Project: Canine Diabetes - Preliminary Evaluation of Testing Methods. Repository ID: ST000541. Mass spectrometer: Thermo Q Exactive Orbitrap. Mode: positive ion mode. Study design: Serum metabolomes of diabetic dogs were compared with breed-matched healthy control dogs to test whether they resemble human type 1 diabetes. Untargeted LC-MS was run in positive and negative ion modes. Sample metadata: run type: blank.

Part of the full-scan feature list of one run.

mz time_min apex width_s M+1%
102.0647 12.00 1.0e5 2 -
317.2791 12.01 1.1e5 2 -
84.9594 12.01 7.8e4 36 -
235.1299 12.01 8.8e4 3 -
172.1691 12.02 1.2e5 2 -
88.5089 12.02 1.2e5 14 -
255.1583 12.02 1.1e5 2 -
82.0221 12.02 4.1e5 5 -
83.5168 12.03 1.7e5 2 -
296.2551 12.04 1.7e5 2 22
89.0081 12.05 3.4e5 5 -
73.5316 12.06 1.3e5 17 -
89.0081 12.07 3.2e5 1 -
70.0124 12.07 3.5e5 3 -
185.1531 12.08 4.1e5 5 16
90.0085 12.08 1.2e5 10 -
102.0610 12.08 2.3e5 7 -
92.5031 12.09 1.2e5 5 -
89.0081 12.09 3.3e5 3 -
181.0855 12.09 1.5e5 3 -
197.1894 12.09 1.1e5 3 -
209.1893 12.09 1.5e5 5 -
83.5168 12.09 1.5e5 2 -
288.2888 12.09 8.0e4 2 -
219.1373 12.10 1.6e5 2 -
318.2994 12.10 1.0e5 2 -
199.0932 12.10 1.1e5 3 -
262.1430 12.11 5.4e5 2 17
374.1624 12.11 6.6e4 2 -
219.6063 12.11 1.6e5 2 37
102.0071 12.12 2.2e5 1 -
74.0964 12.12 2.7e5 40 -
276.1927 12.12 1.5e5 2 -
328.2108 12.12 1.2e5 2 -
254.2104 12.12 1.1e5 2 -
241.1784 12.12 8.0e4 4 -
70.0124 12.13 3.8e5 4 -
92.5223 12.13 2.0e5 28 -
89.0081 12.13 3.7e5 2 -
91.0084 12.14 1.7e5 25 -
181.1583 12.14 7.3e4 7 -
102.0607 12.15 2.2e5 12 -
83.5168 12.15 1.6e5 2 -
89.0081 12.16 3.2e5 1 -
216.0957 12.17 4.7e5 2 22
333.1662 12.17 2.3e5 2 17
99.0138 12.17 2.0e5 20 -
83.5168 12.17 1.7e5 6 -
186.2212 12.17 3.5e5 2 15
290.2680 12.17 1.7e5 3 19
166.5856 12.18 8.9e4 3 -
153.1271 12.18 2.2e5 4 -
111.0545 12.18 8.0e4 9 -
209.1530 12.19 3.4e5 4 -
227.1999 12.19 2.3e5 3 -
89.0081 12.20 3.4e5 3 -
110.0503 12.20 7.2e4 13 -
102.0651 12.20 7.6e4 1 -
135.0801 12.20 1.0e5 7 -
309.1684 12.21 1.4e5 3 -
102.0079 12.21 1.9e5 1 -
110.9909 12.21 1.1e5 4 -
92.5031 12.22 1.2e5 3 -
263.2208 12.22 7.3e4 2 -
88.5089 12.22 1.3e5 9 -
285.2034 12.22 1.0e5 2 -
280.2473 12.23 7.2e4 2 -
89.0081 12.23 4.1e5 2 -
90.0085 12.24 1.1e5 5 -
70.0124 12.25 3.3e5 5 -
376.2009 12.25 2.5e5 4 36
241.1779 12.25 8.8e4 3 -
373.2939 12.26 1.1e5 2 -
88.5089 12.26 1.3e5 4 -
70.0125 12.28 3.4e5 3 -
82.0221 12.28 4.2e5 3 -
523.3831 12.28 1.0e5 5 -
82.0192 12.28 9.0e4 6 -
92.5031 12.29 1.3e5 1 -
295.1894 12.29 8.2e4 3 -
540.4096 12.29 3.2e5 5 -
110.9885 12.29 1.5e5 14 -
109.9890 12.29 7.2e4 17 -
545.3649 12.30 9.9e4 4 -
102.0609 12.30 2.1e5 18 -
111.0509 12.30 1.4e5 21 -
110.0500 12.31 6.8e4 9 -
541.4128 12.31 1.1e5 4 -
265.1773 12.31 6.6e4 4 -
89.0081 12.31 3.8e5 2 -
102.0074 12.31 2.1e5 2 -
92.5030 12.31 1.2e5 1 -
132.5414 12.31 9.5e4 6 -
82.0221 12.32 4.0e5 3 -
88.5089 12.32 1.3e5 9 -
101.9251 12.32 7.0e4 2 -
70.0124 12.32 3.3e5 1 -
90.0085 12.32 1.2e5 9 -
235.6423 12.33 1.8e5 2 32
391.3043 12.33 2.1e5 2 25
413.2870 12.33 2.0e5 2 29
373.2937 12.33 2.0e5 2 25
355.2831 12.33 7.6e4 2 -
408.3305 12.33 7.2e4 2 -
255.1946 12.34 6.6e4 6 -
183.1740 12.34 2.6e5 10 -
111.1164 12.34 2.0e5 3 -
189.6064 12.35 1.7e5 2 24
70.0125 12.35 3.0e5 1 -
331.0010 12.35 9.0e4 3 -
92.5030 12.35 1.4e5 2 -
169.0931 12.35 8.9e4 2 -
327.0071 12.36 3.0e5 3 14
82.0221 12.36 3.7e5 3 -
70.0124 12.38 3.4e5 8 -
92.5031 12.38 1.3e5 2 -
89.0081 12.39 3.8e5 2 -
83.5167 12.39 1.4e5 2 -
102.0639 12.39 1.2e5 1 -
149.0230 12.40 2.0e5 3 -
163.1325 12.40 2.5e5 3 -
272.2576 12.40 2.2e5 3 -
192.5649 12.40 1.3e5 2 -
172.0514 12.40 1.2e5 3 -
107.0701 12.40 6.8e4 7 -
103.0750 12.41 1.3e5 3 -
102.0647 12.41 8.5e4 3 -
82.0221 12.41 3.7e5 9 -
359.2392 12.41 3.0e5 2 22
277.1786 12.42 7.7e4 3 -
92.0063 12.42 7.1e4 4 -
92.5031 12.42 1.3e5 2 -
102.0063 12.43 2.1e5 8 -
83.5168 12.43 1.4e5 2 -
89.0081 12.43 4.3e5 5 -
329.0043 12.43 1.1e5 3 -
327.0071 12.43 9.4e4 3 -
244.2629 12.44 6.7e4 2 -
288.2888 12.44 1.8e5 3 22
191.1426 12.44 1.5e5 2 -
213.1479 12.45 1.8e5 3 -
195.1373 12.45 9.6e4 4 -
102.0651 12.45 9.1e4 5 -
90.0085 12.45 1.3e5 2 -
92.5030 12.46 1.4e5 2 -
83.5168 12.46 1.4e5 3 -
111.0543 12.47 7.2e4 4 -
88.5088 12.48 1.3e5 2 -
92.5031 12.48 1.3e5 2 -
288.2525 12.48 9.4e4 4 -
174.9988 12.48 6.7e4 1 -
102.0653 12.49 8.8e4 1 -
89.0081 12.49 4.3e5 2 -
70.0124 12.49 3.2e5 1 -
99.0138 12.49 2.1e5 21 -
70.9910 12.49 9.9e4 19 -
278.2083 12.50 3.6e5 14 20
311.1844 12.50 1.8e5 2 29
193.1583 12.51 6.6e4 6 -
216.0958 12.52 8.1e4 2 -
92.5031 12.52 1.6e5 1 -
200.2005 12.52 1.3e5 4 -
257.2297 12.52 9.1e4 10 -
70.0124 12.52 2.8e5 2 -
256.2262 12.53 4.5e5 13 -
111.0511 12.53 1.7e5 16 -
229.1792 12.53 7.2e4 11 -
89.0081 12.53 4.3e5 1 -
274.2733 12.54 7.7e4 4 -
235.1321 12.54 7.6e4 14 -
70.0124 12.54 2.8e5 1 -
83.5168 12.56 1.5e5 4 -
169.0932 12.56 9.5e4 2 -
189.6063 12.56 1.7e5 3 22
92.5031 12.56 1.3e5 2 -
111.1165 12.57 4.3e5 3 9
217.1793 12.57 2.9e5 3 15
193.1219 12.57 2.4e5 3 16
83.5168 12.57 1.1e5 1 -
70.0124 12.57 2.8e5 9 -
92.5030 12.57 1.6e5 1 -
110.0500 12.57 8.3e4 13 -
92.0063 12.57 6.9e4 2 -
89.0081 12.58 4.7e5 3 -
82.0221 12.58 3.2e5 4 -
99.0138 12.58 2.1e5 3 -
70.9910 12.58 1.1e5 5 -
310.2577 12.60 8.6e4 2 -
92.0066 12.60 7.4e4 1 -
170.5698 12.61 6.7e4 2 -
201.5882 12.61 7.1e4 2 -
83.5168 12.61 1.3e5 17 -
114.5162 12.61 8.0e4 10 -
82.0221 12.62 3.0e5 1 -
92.5031 12.62 1.3e5 1 -
102.0654 12.62 9.4e4 6 -
88.5089 12.62 1.6e5 8 -
102.0610 12.63 1.8e5 18 -
112.0495 12.63 6.8e4 17 -
92.5031 12.63 1.6e5 2 -
89.0081 12.64 5.0e5 1 -
598.4513 12.64 1.8e5 4 36
311.1254 12.64 1.3e5 3 -
288.2889 12.65 1.3e5 3 -
297.1100 12.65 8.6e4 2 -
82.0221 12.66 3.3e5 16 -
89.0081 12.66 4.4e5 2 -
90.0085 12.66 1.5e5 4 -
88.5089 12.66 1.3e5 5 -
290.2082 12.67 3.4e5 2 20
268.2263 12.67 2.8e5 2 16
110.0505 12.67 7.1e4 10 -
258.2783 12.67 6.8e4 2 -
217.1039 12.68 2.2e5 3 29
92.5031 12.68 1.5e5 3 -
228.1237 12.69 8.3e4 2 -
92.0062 12.69 7.2e4 4 -
299.2571 12.70 2.5e5 3 21
236.2211 12.70 2.0e5 3 21
317.2674 12.70 1.3e5 2 -
219.1374 12.70 1.3e5 3 23
281.2464 12.70 1.0e5 3 -
141.1271 12.70 9.2e4 24 -
111.9849 12.70 6.9e4 14 -
219.1948 12.70 2.9e5 3 12
99.0138 12.71 2.4e5 7 -
77.9985 12.71 1.3e5 25 -
241.1773 12.71 1.0e5 3 -
244.2264 12.71 6.9e4 3 -
186.1846 12.71 1.0e5 3 -
89.0081 12.72 4.5e5 2 -
181.1583 12.72 7.1e4 10 -
102.0622 12.72 1.6e5 3 -
88.5089 12.72 1.3e5 1 -
256.2625 12.72 7.8e4 3 -
70.0124 12.73 2.6e5 8 -
91.0084 12.73 2.1e5 28 -
274.2731 12.73 6.7e4 4 -
89.0081 12.73 4.7e5 1 -
88.5089 12.73 1.4e5 4 -
241.2155 12.73 9.7e4 4 -
123.0452 12.73 9.6e4 1 -
286.3097 12.74 7.4e4 3 -
92.5031 12.74 1.5e5 1 -
225.1478 12.76 1.4e5 3 -
111.0542 12.76 1.0e5 7 -
390.1348 12.76 9.8e4 2 -
433.1617 12.76 1.3e5 2 23
392.1352 12.76 9.3e4 2 -
460.2678 12.76 7.2e4 2 -
187.5842 12.76 1.2e5 2 -
216.0847 12.76 1.0e5 2 -
215.5861 12.76 8.2e4 2 -
437.1921 12.77 3.2e5 2 30
415.2112 12.77 1.5e5 2 29
197.1531 12.77 2.2e5 6 9
91.0084 12.77 2.0e5 4 -
228.6115 12.77 1.9e5 2 27
70.9910 12.77 1.1e5 8 -
102.0653 12.77 8.9e4 7 -
257.1139 12.77 6.8e4 2 -
299.2571 12.77 4.1e5 2 22
281.2466 12.77 3.1e5 2 20
219.1374 12.77 2.9e5 2 26
92.5031 12.77 1.9e5 2 -
432.2369 12.77 1.1e5 2 31
317.2672 12.77 8.0e4 3 -
227.1241 12.77 7.2e4 2 -
228.1236 12.78 1.5e5 2 24
197.5364 12.79 5.0e5 2 28
219.1738 12.79 1.8e5 2 -
123.0451 12.79 1.0e5 3 -
528.4090 12.79 7.1e4 3 -
198.5351 12.79 9.5e4 2 -
337.0738 12.79 6.7e4 2 -
218.0495 12.80 2.3e5 2 30
89.0081 12.80 5.4e5 3 -
92.0062 12.80 7.7e4 3 -
99.0138 12.81 2.3e5 6 -
92.5031 12.81 1.6e5 2 -
183.1740 12.81 1.6e5 7 -
214.2524 12.81 1.5e5 4 -
307.1878 12.81 7.7e4 3 -
196.0164 12.82 7.5e4 84 -
88.5088 12.82 1.1e5 2 -
102.0654 12.82 8.5e4 2 -
70.9910 12.83 1.2e5 7 -
91.0083 12.83 1.9e5 3 -
92.0061 12.84 6.8e4 2 -
227.1999 12.85 2.5e5 3 -
249.1819 12.85 2.2e5 2 -
92.0065 12.85 6.7e4 1 -
102.0654 12.85 9.3e4 3 -
338.2891 12.86 8.7e4 3 -
89.0081 12.87 5.2e5 5 -
88.5089 12.87 1.4e5 3 -
227.1271 12.87 1.0e5 3 -
97.5144 12.87 2.7e5 77 -
227.1635 12.87 1.5e5 3 -
131.5521 12.87 1.1e5 4 -
258.2786 12.87 8.7e4 2 -
185.6263 12.88 1.3e5 5 -
251.1635 12.88 2.7e5 2 -
572.4343 12.88 7.5e4 6 -
89.0081 12.89 5.3e5 1 -
83.5168 12.89 1.2e5 10 -
294.2631 12.90 2.3e5 2 20
277.2365 12.90 1.9e5 2 -
88.5089 12.90 1.5e5 6 -
299.2185 12.90 3.0e5 2 21
70.0124 12.90 2.4e5 6 -
92.5032 12.90 1.6e5 1 -
123.0451 12.90 8.6e4 2 -
89.0081 12.91 5.4e5 2 -
82.0221 12.91 2.8e5 1 -
111.0527 12.91 1.7e5 2 -
73.5316 12.91 1.0e5 23 -
92.5031 12.92 1.9e5 2 -
528.4096 12.92 1.5e5 5 30
230.2471 12.92 7.7e4 3 -
234.1610 12.92 9.3e4 2 -
99.0138 12.92 2.2e5 7 -
265.1790 12.93 1.7e5 2 -
82.0221 12.94 2.8e5 13 -
92.5030 12.94 2.0e5 1 -
92.0064 12.94 9.4e4 4 -
274.2732 12.94 6.9e4 3 -
90.0085 12.94 1.4e5 12 -
227.1235 12.95 3.2e5 2 27
414.2135 12.95 1.2e5 2 -
206.6101 12.95 6.8e4 2 -
89.0081 12.95 5.1e5 2 -
167.1428 12.95 1.1e5 9 -
91.0243 12.95 6.8e4 13 -
255.1923 12.95 6.2e5 2 15
185.1532 12.95 3.9e5 6 -
233.2104 12.95 3.4e5 2 14
229.1211 12.95 3.3e5 2 26
339.2497 12.95 2.5e5 2 25
263.2361 12.95 1.2e5 2 -
226.6249 12.95 1.2e5 2 -
248.6370 12.95 8.6e4 2 -
107.0701 12.95 8.1e4 4 -
261.4645 12.95 7.9e4 12 -
230.1205 12.95 7.4e4 2 -
484.3835 12.96 2.4e5 9 -
198.6238 12.96 9.0e4 2 -
250.2370 12.96 7.5e4 2 -
92.0063 12.96 8.5e4 1 -
70.0124 12.97 2.3e5 2 -
92.5031 12.97 1.7e5 1 -
77.9985 12.97 1.3e5 63 -
215.1637 12.97 1.0e5 3 -
485.3863 12.97 7.2e4 5 -
92.0060 12.98 7.1e4 1 -
91.0055 12.98 1.0e5 3 -
423.3301 12.98 7.9e4 4 -
99.0138 12.98 2.2e5 2 -
117.0279 12.98 8.2e4 17 -
233.1894 12.99 4.7e5 2 18
92.5031 12.99 1.8e5 1 -
441.3605 12.99 9.2e4 5 -
89.0081 12.99 5.4e5 2 -
445.3124 12.99 1.1e5 5 31
130.0347 12.99 7.2e4 5 -
110.0500 13.00 8.6e4 96 -
440.3573 13.00 3.9e5 9 -
92.5032 13.00 1.9e5 1 -
250.1179 13.01 6.4e5 2 12
88.5089 13.01 1.3e5 4 -
241.2155 13.01 6.6e4 8 -
89.0081 13.01 5.2e5 2 -
121.0232 13.01 6.9e4 6 -
97.5144 13.02 2.6e5 86 -
91.0083 13.02 2.1e5 3 -
190.0984 13.03 9.7e4 2 -
241.1790 13.03 7.3e4 4 -
259.1897 13.03 6.1e5 2 20
92.5031 13.03 1.6e5 1 -
99.0138 13.04 2.4e5 18 -
397.3343 13.04 1.1e5 5 -
92.0063 13.04 9.1e4 2 -
223.1687 13.04 8.5e4 33 -
197.1895 13.05 2.6e5 10 19
401.2864 13.05 2.6e5 5 -
396.3310 13.05 5.2e5 5 -
70.0125 13.05 2.1e5 8 -
112.0503 13.05 8.4e4 8 -
102.0623 13.06 1.4e5 8 -
88.5088 13.06 1.4e5 2 -
379.3041 13.06 1.1e5 4 -
111.0538 13.07 1.2e5 4 -
89.0081 13.08 6.1e5 3 -
111.1421 13.08 7.5e4 3 -
92.0063 13.09 9.5e4 2 -
110.8970 13.09 6.9e4 2 -
315.2525 13.09 7.0e4 2 -
528.4094 13.09 8.9e4 2 31
110.0518 13.09 7.0e4 7 -
179.1062 13.09 6.9e4 4 -
